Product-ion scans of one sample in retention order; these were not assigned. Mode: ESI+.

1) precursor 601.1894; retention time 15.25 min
584.204 | 23; 583.326 | 23; 583.189 | 100; 571.517 | 22; 344.089 | 21; 343.087 | 22; 300.202 | 28; 299.228 | 30; 299.197 | 25.

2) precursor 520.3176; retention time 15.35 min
502.403 | 6; 502.333 | 9; 461.096 | 5; 185.082 | 7; 184.074 | 100; 125.020 | 5; 105.102 | 6; 104.106 | 43; 86.090 | 6.

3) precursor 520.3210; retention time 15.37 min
502.333 | 11; 312.358 | 5; 185.077 | 7; 184.074 | 100; 104.106 | 85; 86.096 | 14.

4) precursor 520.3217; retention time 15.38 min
502.368 | 5; 337.310 | 4; 337.266 | 4; 258.112 | 7; 185.079 | 8; 184.073 | 100; 105.111 | 11; 104.107 | 73; 86.098 | 7.

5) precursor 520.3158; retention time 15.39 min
503.319 | 5; 502.322 | 4; 229.123 | 4; 184.074 | 100; 104.106 | 85; 86.094 | 5.

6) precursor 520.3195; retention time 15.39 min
502.331 | 6; 258.109 | 7; 185.073 | 6; 184.073 | 100; 105.082 | 4; 104.107 | 74; 86.096 | 8.

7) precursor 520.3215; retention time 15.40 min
503.335 | 5; 502.318 | 10; 258.114 | 5; 185.079 | 10; 184.074 | 100; 124.997 | 3; 105.115 | 5; 104.107 | 73.

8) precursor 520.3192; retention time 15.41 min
503.320 | 5; 502.314 | 9; 258.103 | 4; 185.074 | 5; 184.072 | 99; 124.999 | 6; 105.112 | 7; 104.106 | 100; 86.095 | 5.

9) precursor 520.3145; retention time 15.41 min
502.333 | 6; 337.269 | 3; 295.161 | 3; 199.031 | 3; 185.075 | 9; 184.073 | 97; 105.109 | 7; 104.107 | 100; 86.095 | 6.

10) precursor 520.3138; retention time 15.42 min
503.326 | 4; 502.324 | 7; 305.062 | 3; 258.098 | 4; 185.077 | 5; 184.072 | 100; 110.106 | 3; 105.112 | 4; 104.107 | 73; 86.097 | 5.

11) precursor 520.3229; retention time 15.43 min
502.327 | 9; 337.270 | 3; 258.102 | 5; 185.077 | 5; 184.072 | 100; 105.113 | 4; 104.106 | 72; 86.094 | 6.

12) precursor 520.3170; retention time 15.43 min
502.443 | 5; 502.329 | 8; 337.279 | 3; 317.248 | 3; 258.105 | 3; 185.074 | 8; 184.073 | 100; 155.136 | 4; 105.107 | 5; 104.107 | 80; 86.099 | 6.

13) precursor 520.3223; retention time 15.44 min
503.334 | 5; 502.329 | 4; 337.275 | 4; 258.117 | 5; 185.073 | 13; 184.171 | 3; 184.074 | 100; 105.113 | 10; 104.107 | 56; 86.097 | 5; 60.077 | 3.

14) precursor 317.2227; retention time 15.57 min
300.204 | 17; 299.199 | 48; 281.189 | 18; 244.143 | 22; 243.139 | 100; 231.139 | 13; 229.123 | 41; 228.111 | 17; 225.129 | 39; 217.125 | 33; 215.102 | 48; 211.113 | 13; 203.106 | 28; 201.089 | 75; 197.132 | 12; 197.097 | 11; 191.106 | 31; 189.090 | 88; 188.085 | 12; 187.077 | 30; 185.094 | 18; 177.090 | 49; 175.076 | 61; 171.080 | 48; 163.074 | 28; 159.079 | 15; 157.066 | 98; 143.086 | 18; 137.059 | 36; 129.071 | 17; 123.119 | 23; 109.102 | 23; 95.086 | 16; 83.086 | 24; 81.068 | 25; 69.069 | 77.

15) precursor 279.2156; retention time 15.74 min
173.131 | 6; 163.155 | 5; 159.112 | 5; 137.132 | 8; 131.083 | 5; 123.116 | 13; 110.117 | 5; 109.103 | 13; 107.086 | 6; 96.088 | 5; 95.118 | 5; 95.086 | 80; 93.069 | 13; 83.051 | 7; 82.073 | 8; 81.069 | 100; 79.053 | 12; 69.067 | 5; 67.084 | 7; 67.054 | 49.

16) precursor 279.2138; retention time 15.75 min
171.141 | 4; 137.128 | 9; 135.115 | 8; 135.085 | 6; 123.116 | 11; 121.103 | 12; 113.054 | 6; 109.101 | 27; 107.084 | 10; 96.090 | 6; 95.087 | 82; 93.070 | 17; 91.051 | 8; 83.084 | 10; 81.070 | 100; 79.057 | 7; 69.066 | 9; 68.065 | 5; 67.091 | 5; 67.054 | 87.

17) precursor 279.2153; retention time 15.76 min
173.135 | 4; 149.095 | 5; 145.095 | 3; 137.134 | 3; 135.120 | 4; 135.083 | 4; 131.086 | 4; 123.117 | 10; 123.079 | 4; 121.101 | 6; 119.084 | 6; 113.103 | 3; 110.103 | 7; 109.100 | 28; 107.084 | 6; 106.102 | 5; 97.064 | 3; 96.089 | 10; 95.085 | 67; 93.071 | 12; 91.055 | 5; 83.089 | 4; 83.049 | 7; 82.072 | 6; 81.069 | 100; 79.054 | 14; 67.054 | 71.

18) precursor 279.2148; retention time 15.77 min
187.144 | 6; 149.133 | 11; 147.114 | 5; 135.116 | 9; 131.088 | 7; 123.117 | 11; 121.103 | 6; 110.100 | 4; 109.101 | 28; 107.088 | 7; 97.099 | 7; 97.072 | 6; 95.086 | 82; 93.072 | 9; 83.084 | 7; 82.073 | 5; 81.068 | 100; 79.059 | 5; 71.054 | 4; 69.069 | 9; 67.054 | 89.

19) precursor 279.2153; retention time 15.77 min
191.148 | 4; 174.142 | 3; 173.124 | 3; 149.129 | 4; 147.109 | 4; 145.102 | 3; 137.131 | 6; 135.117 | 6; 135.076 | 5; 133.102 | 3; 131.083 | 6; 123.115 | 13; 123.079 | 3; 121.104 | 6; 119.084 | 4; 109.101 | 19; 109.065 | 5; 107.083 | 8; 97.064 | 3; 96.089 | 4; 95.086 | 97; 93.071 | 11; 85.065 | 6; 83.085 | 4; 81.069 | 79; 79.054 | 10; 77.043 | 3; 69.069 | 11; 68.058 | 3; 67.054 | 100; 65.038 | 5.

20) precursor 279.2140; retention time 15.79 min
199.100 | 3; 163.104 | 3; 151.150 | 3; 149.104 | 3; 137.134 | 7; 135.111 | 6; 132.086 | 4; 131.083 | 5; 123.121 | 10; 122.103 | 4; 121.103 | 6; 119.086 | 3; 110.100 | 3; 109.101 | 25; 107.085 | 8; 96.089 | 8; 95.086 | 77; 93.072 | 6; 83.084 | 7; 83.046 | 3; 82.071 | 8; 81.070 | 100; 79.053 | 14; 69.067 | 11; 67.054 | 83; 65.042 | 4.

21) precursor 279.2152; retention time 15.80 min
211.197 | 3; 201.035 | 3; 191.147 | 3; 173.132 | 3; 159.119 | 4; 152.145 | 3; 149.143 | 3; 147.116 | 3; 137.133 | 3; 135.117 | 6; 123.115 | 12; 121.102 | 6; 119.091 | 4; 117.070 | 3; 115.053 | 3; 113.062 | 3; 110.108 | 4; 109.102 | 18; 107.086 | 8; 105.068 | 4; 96.093 | 7; 95.086 | 73; 93.070 | 14; 83.085 | 4; 83.048 | 3; 82.072 | 6; 81.069 | 100; 79.053 | 14; 69.069 | 6; 68.057 | 5; 67.054 | 75; 65.040 | 3.

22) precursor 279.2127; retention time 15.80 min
209.144 | 3; 173.129 | 3; 149.131 | 8; 147.116 | 3; 137.130 | 8; 135.114 | 6; 131.084 | 6; 123.117 | 10; 122.102 | 3; 121.098 | 7; 119.084 | 3; 109.101 | 27; 109.063 | 4; 107.087 | 7; 105.070 | 3; 96.088 | 5; 95.085 | 88; 93.068 | 14; 91.055 | 3; 83.086 | 3; 82.076 | 6; 81.069 | 88; 79.057 | 6; 77.040 | 4; 69.069 | 12; 68.058 | 8; 67.054 | 100; 65.044 | 3.

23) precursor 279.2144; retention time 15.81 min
177.128 | 4; 174.142 | 3; 173.132 | 8; 159.119 | 5; 157.103 | 3; 149.138 | 8; 149.096 | 4; 145.102 | 4; 135.120 | 6; 133.105 | 4; 123.116 | 9; 121.097 | 5; 110.105 | 5; 109.101 | 23; 107.085 | 6; 105.071 | 9; 97.102 | 5; 96.087 | 8; 95.086 | 67; 93.069 | 16; 91.060 | 4; 85.063 | 5; 83.084 | 7; 83.050 | 3; 82.076 | 4; 81.070 | 89; 79.054 | 20; 71.046 | 5; 69.065 | 7; 68.071 | 4; 67.053 | 100; 65.036 | 6.

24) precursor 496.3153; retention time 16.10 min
478.372 | 5; 313.286 | 4; 184.072 | 100; 124.999 | 4; 105.111 | 4; 104.107 | 68.

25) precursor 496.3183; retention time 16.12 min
478.342 | 5; 313.280 | 7; 258.110 | 4; 186.985 | 3; 185.076 | 6; 184.073 | 100; 125.004 | 3; 104.108 | 88; 86.094 | 7.

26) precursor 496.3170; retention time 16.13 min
478.331 | 9; 313.297 | 4; 261.163 | 3; 185.083 | 6; 184.074 | 100; 105.106 | 5; 104.107 | 77; 86.095 | 6.

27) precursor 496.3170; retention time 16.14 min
478.333 | 5; 313.292 | 2; 258.109 | 2; 185.073 | 4; 184.073 | 100; 125.001 | 4; 105.110 | 3; 104.108 | 60; 86.098 | 5.

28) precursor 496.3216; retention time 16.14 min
478.334 | 6; 313.276 | 4; 297.165 | 2; 258.128 | 3; 185.138 | 2; 185.076 | 5; 184.073 | 100; 177.104 | 2; 159.084 | 2; 105.108 | 3; 104.106 | 91; 86.097 | 5.

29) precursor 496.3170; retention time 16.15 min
479.327 | 2; 478.335 | 4; 313.270 | 3; 279.717 | 2; 258.117 | 5; 185.080 | 9; 184.073 | 100; 124.999 | 5; 105.107 | 4; 104.107 | 76; 86.097 | 4.

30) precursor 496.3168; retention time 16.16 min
479.411 | 2; 479.331 | 3; 478.327 | 7; 313.303 | 4; 258.106 | 4; 185.078 | 9; 184.155 | 3; 184.073 | 100; 124.996 | 3; 105.111 | 4; 104.107 | 75; 86.097 | 8.

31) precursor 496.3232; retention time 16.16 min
478.402 | 3; 478.332 | 10; 313.277 | 3; 258.111 | 3; 185.076 | 9; 184.074 | 100; 125.001 | 3; 105.110 | 6; 104.107 | 82; 86.097 | 6; 60.080 | 3.

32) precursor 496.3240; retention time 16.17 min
478.337 | 5; 313.269 | 4; 185.079 | 7; 184.074 | 100; 105.111 | 4; 104.107 | 76; 86.097 | 5.

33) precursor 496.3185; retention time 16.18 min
479.332 | 4; 478.327 | 5; 313.262 | 3; 258.113 | 2; 185.075 | 6; 184.072 | 100; 124.998 | 2; 105.110 | 7; 104.107 | 80; 86.096 | 8.

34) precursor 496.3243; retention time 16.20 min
478.328 | 6; 313.275 | 3; 258.112 | 3; 185.078 | 8; 184.178 | 2; 184.074 | 100; 105.110 | 8; 104.106 | 98; 86.095 | 6; 82.080 | 2.

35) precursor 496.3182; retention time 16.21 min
478.332 | 8; 313.277 | 5; 185.075 | 11; 184.073 | 100; 105.108 | 6; 104.107 | 81; 86.097 | 5; 71.087 | 2.

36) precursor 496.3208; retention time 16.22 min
478.332 | 6; 258.132 | 3; 258.107 | 3; 186.076 | 2; 185.078 | 7; 184.073 | 100; 105.108 | 4; 104.107 | 77; 86.095 | 6.

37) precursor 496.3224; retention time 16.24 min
478.331 | 8; 313.278 | 3; 258.107 | 5; 185.082 | 5; 184.073 | 100; 124.997 | 2; 105.109 | 4; 104.107 | 87; 86.096 | 4.

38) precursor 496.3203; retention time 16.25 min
478.404 | 3; 478.322 | 5; 258.112 | 3; 185.082 | 7; 184.073 | 100; 124.999 | 4; 105.109 | 7; 104.107 | 81; 86.094 | 6.

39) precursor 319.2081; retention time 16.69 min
301.230 | 12; 301.214 | 12; 259.168 | 8; 246.150 | 13; 245.155 | 37; 244.140 | 11; 231.135 | 15; 230.141 | 6; 229.112 | 8; 227.154 | 12; 217.124 | 12; 216.118 | 9; 215.119 | 5; 205.126 | 6; 203.105 | 11; 199.135 | 8; 199.108 | 10; 191.106 | 41; 190.093 | 8; 189.090 | 28; 185.095 | 8; 178.093 | 11; 177.090 | 100; 175.070 | 11; 173.100 | 9; 171.082 | 13; 163.074 | 21; 159.082 | 26; 158.100 | 6; 157.067 | 15; 143.088 | 13; 137.057 | 28; 129.070 | 7; 95.094 | 6; 83.088 | 8; 69.069 | 9.

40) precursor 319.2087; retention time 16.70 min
301.216 | 31; 283.194 | 7; 259.172 | 9; 258.153 | 8; 246.161 | 13; 245.151 | 36; 231.136 | 17; 227.144 | 15; 217.127 | 18; 213.128 | 12; 205.118 | 9; 203.107 | 11; 201.086 | 6; 200.150 | 6; 199.146 | 7; 199.111 | 8; 192.106 | 8; 191.107 | 41; 190.095 | 9; 189.090 | 34; 185.103 | 10; 178.099 | 15; 177.091 | 100; 175.073 | 14; 171.081 | 16; 163.074 | 18; 159.081 | 17; 157.065 | 15; 151.080 | 9; 138.060 | 6; 137.063 | 12; 129.077 | 6; 109.097 | 10; 95.083 | 8; 81.069 | 11; 69.068 | 11.

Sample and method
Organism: Eremophila duttonii
Instrument: micrOTOF-Q II
Phylogenetic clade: h
Material: leaf extract
Setting: eremean
Study: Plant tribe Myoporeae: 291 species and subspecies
